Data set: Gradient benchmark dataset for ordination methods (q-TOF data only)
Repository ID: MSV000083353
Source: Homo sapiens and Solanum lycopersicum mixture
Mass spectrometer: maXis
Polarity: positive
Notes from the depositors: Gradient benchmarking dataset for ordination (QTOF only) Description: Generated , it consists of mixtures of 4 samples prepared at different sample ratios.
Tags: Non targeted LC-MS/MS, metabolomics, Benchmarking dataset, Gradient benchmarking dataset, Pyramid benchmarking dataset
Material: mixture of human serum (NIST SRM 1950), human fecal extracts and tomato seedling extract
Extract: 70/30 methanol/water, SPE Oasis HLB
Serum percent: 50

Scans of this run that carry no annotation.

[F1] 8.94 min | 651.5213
351.2501:999 352.2536:201 323.2557:124 337.2707:84 336.1756:42

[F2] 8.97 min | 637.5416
337.2706:999 323.2549:428 357.2307:224 338.2743:198 339.2199:187 324.2590:88

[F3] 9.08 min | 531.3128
516.3004:999 374.2661:922 494.3251:722 495.3302:681 149.1324:659 109.0995:559 211.0978:540 529.3423:540 195.0944:527 341.2853:527 136.0375:522 236.0911:518 177.1276:509 290.1320:436

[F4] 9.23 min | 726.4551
360.1743:999 332.1783:360 371.2562:348 173.9607:286 361.1808:257 191.9715:242 411.2503:148 330.1699:145 333.2036:142 392.1989:129 389.2661:114 362.1585:112 364.1690:111 359.2536:97

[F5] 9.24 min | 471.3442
196.0612:999 178.0509:490 471.3443:484 160.0393:219 321.2750:116 372.2550:92 134.0627:66 189.1598:58 373.1542:56 197.0638:54 454.2938:53 153.0499:50 205.1171:49 104.0506:49

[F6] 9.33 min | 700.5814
363.2863:999 360.2785:295 360.7809:144 190.1298:95 364.2903:76 199.1356:57

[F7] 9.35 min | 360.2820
321.2095:999 98.9756:450 181.1238:406 190.1288:397 169.1233:290 151.1163:219 322.2137:198 303.1939:182 172.1165:176 268.3004:164 160.1191:155 121.0989:151 107.0845:146 95.0832:130

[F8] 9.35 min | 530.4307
190.1295:999 199.1345:477 360.2786:470 321.2099:404 181.1263:346 98.9770:232 360.7805:166 379.2572:119 191.1316:114 160.1198:106 322.2208:106 178.1307:89 172.1137:79 192.1286:70

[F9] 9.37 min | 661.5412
321.2395:999 322.2429:195 363.2872:162

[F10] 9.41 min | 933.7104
635.4547:999 636.4583:375 355.2150:325 637.4600:84 337.2048:82 373.2258:81 356.2185:62

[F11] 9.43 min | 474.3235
196.0603:999 178.0496:633 160.0395:207 197.0644:88 179.0525:81 134.0596:62 355.2134:50 132.0451:46 153.0415:42

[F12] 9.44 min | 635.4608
355.2157:999 321.2391:432 337.2050:304 373.2250:218 356.2170:207 635.4583:114 322.2422:85 184.0726:54 374.2353:51 337.2716:46 338.2088:44

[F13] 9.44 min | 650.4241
371.1876:999 373.1867:348 370.1896:285 321.2404:263 350.1534:218 353.1794:214 372.1902:194 271.0825:160 334.1557:155 215.0567:139 332.1436:134 352.1703:111 289.0943:106 351.1577:105

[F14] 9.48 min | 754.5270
456.2725:999 457.2742:242 184.0713:128 458.2708:57 438.2625:41

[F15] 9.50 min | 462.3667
165.0907:999 205.1226:164 166.0952:117 426.3494:86 164.0844:73 203.1042:58 444.3545:55

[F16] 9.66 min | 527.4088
189.1216:999 198.1279:613 358.2631:395 377.2362:318 98.9754:216 358.7655:162 335.2216:79 378.2432:67 116.9854:60 359.2678:42 109.0990:41

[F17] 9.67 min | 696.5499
358.2631:999 361.2707:972 358.7647:463 189.1221:237 198.1274:226 359.2657:126 377.2366:86 362.2748:82

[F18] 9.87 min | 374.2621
337.2054:999 319.1906:404 338.2070:177 149.0146:171 131.0013:126 167.0224:108 320.1978:95 263.2370:90 95.0868:83 223.0478:68 81.0706:48 112.9938:47 321.1981:44 355.2189:43

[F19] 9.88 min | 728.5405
377.2662:999 374.2576:738 374.7600:340 337.2050:226 197.1206:201 319.1941:91 375.2599:89 378.2689:85 243.1416:68 337.2726:55 263.2384:51 338.2085:50 393.2311:47

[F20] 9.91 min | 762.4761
184.0730:999 335.1678:963 409.2010:294 411.1998:213 336.1710:205 334.1584:173 337.2734:123 185.0766:91 406.2059:69 337.1727:64 408.1963:61 333.1691:55 412.2057:52 410.2031:50

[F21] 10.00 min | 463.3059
463.3025:999 165.0916:587 403.2820:303 404.2845:119 166.0948:109 164.0808:97 149.0957:69 297.2220:56 205.1186:50 151.0686:49 163.1116:48 341.1837:43 177.0761:42 161.0958:41

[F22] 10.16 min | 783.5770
403.2809:999 404.2848:235 184.0737:137

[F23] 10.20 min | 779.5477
399.2494:999 403.2817:814 400.2549:268 184.0742:196 401.2673:177 404.2841:74 399.1944:52

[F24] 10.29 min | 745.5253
375.2504:999 393.2625:268 376.2530:236 403.2810:50 377.2546:44 394.2634:44

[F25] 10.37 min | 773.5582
393.2613:999 403.2816:329 401.2658:287 394.2654:201 402.2697:67 404.2839:58

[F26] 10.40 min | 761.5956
379.2818:999 405.2969:608 184.0735:595 380.2859:196 406.3009:152 393.2610:130 403.2824:121 185.0758:56 375.2503:48 402.2708:45 376.2538:41

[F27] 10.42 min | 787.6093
405.2974:999 184.0728:333 406.3012:221 403.2784:105 402.2715:67 401.2648:53

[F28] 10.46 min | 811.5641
433.2908:999 434.2943:323 401.2662:269 184.0732:150 435.2978:44 402.2694:41

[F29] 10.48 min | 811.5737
433.2920:999 434.2962:277 401.2669:228 184.0739:79 402.2689:65 435.2997:48

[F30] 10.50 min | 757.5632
401.2659:999 402.2691:239 379.2813:209 184.0735:77 380.2854:55

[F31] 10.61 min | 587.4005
209.1201:999 375.2211:707 218.1245:545 357.2097:279 417.2281:222 398.2616:201 399.2206:198 219.0176:180 376.2195:171 398.7611:154 558.0158:136 113.0618:127 333.2082:116 188.1093:84

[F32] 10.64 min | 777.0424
401.2657:999 398.2579:160 402.2693:150 398.7599:82 209.1198:73 218.1255:50

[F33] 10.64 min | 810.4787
373.1817:999 184.0736:397 433.2034:329 372.1762:315 330.1642:313 349.1819:247 606.4081:238 374.1863:210 331.1696:188 301.2513:176 362.1550:175 415.1963:138 332.1815:133 434.2100:126

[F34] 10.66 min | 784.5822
401.2658:999 402.2690:630 403.2719:282 405.2969:208 184.0733:51 406.3009:46

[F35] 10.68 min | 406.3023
406.2994:999 207.0332:329 113.0613:284 154.9974:273 105.0709:252 169.0194:241 185.0133:231 93.0709:209 345.2806:206 281.0746:190 153.0205:183 124.9929:174 167.0376:167 140.9868:160

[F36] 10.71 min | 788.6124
405.2974:999 406.3011:248 184.0727:181 402.2687:167 401.2683:105 403.2707:87 407.3024:49

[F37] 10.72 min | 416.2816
165.0907:999 136.0391:157 164.0837:155 152.0341:133 205.1217:89 137.0949:73 154.0498:66 218.0823:61 166.0943:55 204.0641:52 177.0914:44 191.1054:44 400.2929:43 149.0954:41

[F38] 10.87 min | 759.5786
405.2969:999 377.2656:459 406.3004:186 184.0733:133 378.2693:120 379.2806:111

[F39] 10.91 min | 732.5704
379.2810:999 377.2659:482 376.2737:105 378.2684:98 380.2842:95 376.7750:49

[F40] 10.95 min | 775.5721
419.2767:999 379.2812:264 420.2793:246 380.2849:70 377.2671:51 359.2545:44

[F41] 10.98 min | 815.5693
419.2766:999 420.2802:259 184.0711:120 437.1909:58 185.0816:45

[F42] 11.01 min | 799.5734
419.2761:999 403.2814:440 420.2796:236 404.2846:97

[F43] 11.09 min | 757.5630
403.2814:999 377.2658:480 404.2835:256 184.0737:177 378.2693:109

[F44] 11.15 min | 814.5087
375.1971:999 374.1896:494 332.1786:445 435.2167:365 417.2090:266 376.1989:241 364.1678:151 184.0739:111 418.2134:111 436.2259:103 333.1841:103 494.2316:87 351.1995:82 434.2100:81

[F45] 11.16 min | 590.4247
210.1277:999 359.2261:879 377.2352:608 401.2361:383 321.2785:358 400.2723:314 219.1318:296 360.2271:221 419.2455:177 189.1219:168 400.7751:152 378.2399:121 219.0176:109 335.2250:97

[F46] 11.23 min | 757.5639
403.2811:999 377.2657:785 404.2846:246 378.2686:177 184.0735:64

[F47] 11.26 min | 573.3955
277.2518:999 295.2614:372 113.0596:263 278.2563:244 197.0479:199 209.0848:156 411.2070:141 185.0294:136 181.0512:133 199.0433:124 95.0509:119 187.0280:113 201.0382:105 183.0365:104

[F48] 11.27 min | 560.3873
277.2516:999 278.2563:225 209.0843:186 183.0320:174 295.2600:169 173.0103:159 95.0490:147 197.0460:143 113.0604:137 201.0420:134 199.0424:100 187.0252:90 411.2059:85 309.1732:80

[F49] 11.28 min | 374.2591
351.2210:999 113.0607:927 98.9755:616 369.2318:402 352.2238:274 277.2552:260 295.2609:247 125.0224:243 95.0515:199 177.0065:175 253.1085:145 175.0126:132 333.2098:130 173.0118:127

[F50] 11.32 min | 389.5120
136.0393:999 108.0444:213 374.2693:188 110.0600:108 154.0497:106 138.0558:61 234.1110:52 348.2844:47

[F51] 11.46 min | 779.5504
399.2496:999 403.2801:837 184.0733:531 400.2541:302 404.2850:167 401.2586:58

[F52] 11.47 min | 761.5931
403.2816:999 184.0728:421 381.2964:295 404.2845:254 399.2490:157 400.2532:145 382.2983:96 405.2909:56

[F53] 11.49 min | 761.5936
403.2818:999 184.0729:295 381.2969:291 404.2853:264 400.2523:93 399.2500:85 382.3017:84 405.2917:50

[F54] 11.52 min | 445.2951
445.2897:999 149.0974:270 98.9762:157 385.2667:135 314.2086:122 331.2109:107 165.0926:79 165.0536:73 313.2144:66 119.0857:65 151.0825:63 295.1932:59 95.0786:46 123.1147:45

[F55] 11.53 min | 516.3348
178.0500:999 160.0397:740 238.0707:586 134.0608:353 196.0606:191 179.0537:102 161.0432:87 239.0752:81 132.0432:79 257.2453:62 135.0654:60 197.0804:48 516.3380:48 414.2969:47

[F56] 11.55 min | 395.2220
174.9918:999 189.0057:881 170.9955:489 185.0120:451 148.9611:406 199.0252:349 173.0088:330 130.9998:319 191.0001:302 116.9814:296 176.9846:291 145.0159:266 177.0035:226 167.0344:221

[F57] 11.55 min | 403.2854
403.2798:999 113.0600:150 321.2786:79 115.9649:46 125.0223:38 401.2604:28 131.0836:22 247.9352:21 343.2564:21 95.0468:20 120.0827:19 119.0846:18 166.0558:18 154.0512:17

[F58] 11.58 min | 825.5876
445.2927:999 403.2807:925 404.2872:289 446.2934:283 385.2709:228 125.0204:124 386.2741:52

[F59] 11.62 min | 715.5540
335.2548:999 403.2810:840 336.2577:219 404.2834:211 177.0544:65

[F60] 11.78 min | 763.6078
379.2813:999 407.3121:544 184.0733:324 380.2841:235 408.3159:145

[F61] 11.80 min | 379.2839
379.2792:999 143.0015:196 189.0057:147 297.2732:145 174.9932:138 161.0113:123 185.0090:118 203.0190:117 130.9996:114 116.9764:110 170.9932:93 107.0862:80 279.2677:75 199.0292:74

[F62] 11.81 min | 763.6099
379.2814:999 407.3123:445 380.2842:222 408.3152:102 184.0733:53

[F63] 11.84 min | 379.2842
379.2823:999 185.0099:387 189.0057:303 131.0011:173 174.9907:173 203.0212:164 199.0276:145 170.9955:133 143.0022:124 181.0523:101 157.0175:93 153.0204:91 297.2824:90 161.0087:86

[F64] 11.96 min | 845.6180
447.3078:999 448.3136:302 421.2908:298 422.2945:72 387.2925:61 449.3188:52

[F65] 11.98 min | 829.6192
447.3078:999 405.2975:305 448.3124:253 406.3020:61 449.3187:57 387.2857:46 443.2717:44

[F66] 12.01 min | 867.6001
447.3067:999 443.2749:360 485.3592:258 448.3108:119 444.2778:118 486.3629:88

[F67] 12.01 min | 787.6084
405.2968:999 184.0729:749 406.2996:300 250.1781:106 407.3042:59 185.0783:40

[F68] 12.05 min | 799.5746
447.3078:999 448.3105:316 375.2498:174 184.0752:40

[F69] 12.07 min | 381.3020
189.0058:999 174.9890:776 185.0107:488 203.0210:376 143.0003:356 130.9993:330 157.0140:298 199.0226:292 167.0340:250 145.0150:240 169.0318:235 181.0514:210 176.9848:206 170.9977:204

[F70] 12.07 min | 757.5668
184.0735:999 375.2504:565 405.2977:472 376.2535:133 406.2988:125 185.0780:52

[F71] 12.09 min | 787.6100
405.2973:999 406.3002:231 184.0732:132

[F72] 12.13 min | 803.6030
405.2966:999 421.2922:858 406.2996:228 422.2961:217 419.2773:77 184.0728:68 361.2709:45 420.2823:43

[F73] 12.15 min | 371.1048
285.0086:999 299.0610:537 266.9998:475 286.0109:219 268.9784:200 283.0331:173 250.9662:125 287.0096:121 281.0515:119 267.9951:108 303.0113:100 167.0538:97 355.0732:89 270.9778:84

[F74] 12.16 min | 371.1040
285.0104:999 266.9991:429 299.0608:422 268.9790:367 283.0311:192 286.0103:179 281.0527:143 287.0095:136 269.9811:124 250.9695:111 303.0209:99 149.0489:79 300.0631:77 270.9696:56

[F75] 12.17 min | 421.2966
177.0914:999 137.0603:945 191.1058:489 138.0652:223 163.0760:212 178.1009:95 421.2905:94 190.9999:89 199.0297:76 149.0996:65 155.0140:60 201.0226:60 192.1102:58 125.0175:57

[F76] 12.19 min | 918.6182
490.2948:999 491.2967:303 337.2523:245 508.3068:134 492.3054:78 338.2540:68 526.3142:60 357.2763:50 900.5936:48 319.2409:44 236.0912:41

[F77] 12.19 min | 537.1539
285.0106:999 355.0699:852 299.0612:733 225.0423:643 223.0639:537 356.0678:293 535.2710:281 226.0435:227 300.0632:192 286.0120:186 267.0004:180 357.0670:151 267.9982:145 207.0317:139

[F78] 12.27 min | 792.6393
407.3131:999 250.1780:466 184.0746:381 408.3199:221 236.1640:121 251.1821:117 405.2996:101 266.1669:92 192.1371:91 178.1210:90 313.2766:85 164.1072:76 221.1785:74 150.0851:61

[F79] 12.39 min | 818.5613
299.2572:999 422.3231:365 184.0732:277 658.4875:185 423.3314:176 280.2622:170 300.2621:169 262.2569:152 640.4686:135 360.2287:117 659.4766:109 281.2639:107 818.5566:94 404.3114:93

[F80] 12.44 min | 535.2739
535.2697:999 507.2711:119 508.2823:85 435.2536:71 447.2228:51 434.2477:50 463.2852:50 249.1078:45 520.2514:42 251.0261:40 177.1227:37 236.0977:36 98.0607:36 509.2910:35

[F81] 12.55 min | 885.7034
454.3415:999 455.3464:338 492.3120:70 456.3453:48 277.2145:40

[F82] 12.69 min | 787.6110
184.0734:999 405.2976:957 406.3003:243 185.0764:69 423.3061:63

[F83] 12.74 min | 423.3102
136.0396:999 423.3071:331 137.0421:247 421.3145:228 108.0449:148 420.3130:116 109.0472:57 402.2994:52 110.0602:49 154.0516:46 376.3021:43 221.1037:43

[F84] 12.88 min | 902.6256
492.3106:999 493.3138:351 357.2822:115 339.2716:101 494.3134:62 321.2532:44 236.0947:43

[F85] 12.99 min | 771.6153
385.2732:999 409.3278:341 357.2807:315 386.2728:294 358.2791:272 184.0728:148 410.3333:124 769.5259:104 359.2834:55 362.3055:51 347.1886:49

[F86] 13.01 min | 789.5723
184.0729:999 789.5608:840 185.0777:105 295.1569:92 787.5141:54 357.2854:47 409.3204:43 253.0954:43

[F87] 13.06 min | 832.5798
313.2740:999 672.4932:335 262.2531:261 422.3293:216 314.2769:163 673.5002:163 360.2275:133 184.0732:130 280.2635:112 404.3152:102 654.4822:99 655.4929:65 434.2586:61 520.3011:52

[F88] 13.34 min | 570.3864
182.0489:999 250.1121:422 196.0638:383 194.0492:351 570.3844:345 514.3206:266 502.3159:145 183.0525:109 515.3180:83 302.0627:74 252.1047:59 503.3199:45

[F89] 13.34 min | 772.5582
362.3036:999 363.3079:307 184.0744:234 313.2749:231 142.0840:64 314.2803:62 460.2836:60 364.3127:49 362.2535:44

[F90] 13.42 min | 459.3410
224.0931:999 225.0977:238 237.1072:191 144.0832:190 431.3439:119 223.0884:115 238.1072:88 291.0726:66 432.3411:65 361.2264:53 239.1328:50 209.8853:47 158.0878:43

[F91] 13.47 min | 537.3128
256.2620:999 284.2958:654 537.3085:639 283.2603:568 311.2957:560 285.2971:122 282.2803:84 274.2802:70 284.2529:63 302.3012:60 102.0899:56 262.2494:48 145.1010:44 203.1200:44
